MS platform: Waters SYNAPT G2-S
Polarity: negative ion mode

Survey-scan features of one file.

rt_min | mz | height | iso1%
4.90 | 391.198 | 5.1e2 | -
4.90 | 458.153 | 4.6e2 | -
4.90 | 729.190 | 4.4e2 | -
4.90 | 101.024 | 4.0e2 | -
4.90 | 161.045 | 3.6e2 | -
4.90 | 403.196 | 3.4e2 | -
4.90 | 421.163 | 2.9e2 | -
4.91 | 425.182 | 3.9e3 | 28
4.91 | 769.364 | 2.4e3 | -
4.91 | 323.161 | 2.1e3 | -
4.91 | 509.108 | 1.2e3 | -
4.91 | 457.142 | 1.0e3 | -
4.91 | 515.119 | 9.9e2 | -
4.91 | 555.108 | 7.5e2 | -
4.91 | 395.171 | 6.7e2 | -
4.91 | 613.086 | 6.3e2 | -
4.91 | 607.068 | 5.7e2 | -
4.91 | 695.175 | 5.6e2 | 42
4.91 | 119.035 | 4.7e2 | -
4.91 | 179.056 | 4.7e2 | -
4.91 | 419.192 | 4.7e2 | -
4.91 | 472.105 | 3.9e2 | -
4.91 | 341.123 | 3.7e2 | -
4.91 | 218.979 | 2.9e2 | -
4.93 | 215.002 | 7.3e2 | -
4.93 | 219.139 | 6.8e2 | -
4.93 | 271.062 | 4.9e2 | -
4.93 | 379.035 | 4.2e2 | -
4.93 | 285.072 | 3.4e2 | -
4.93 | 237.087 | 2.9e2 | -
4.95 | 263.129 | 5.0e3 | 14
4.95 | 403.162 | 3.6e2 | -
4.95 | 527.090 | 3.2e2 | -
4.95 | 383.080 | 3.0e2 | -
4.98 | 243.124 | 2.1e3 | -
4.98 | 288.128 | 9.4e2 | -
4.98 | 273.170 | 9.1e2 | -
4.98 | 444.190 | 7.5e2 | -
4.98 | 554.109 | 5.9e2 | -
4.98 | 204.066 | 4.3e2 | -
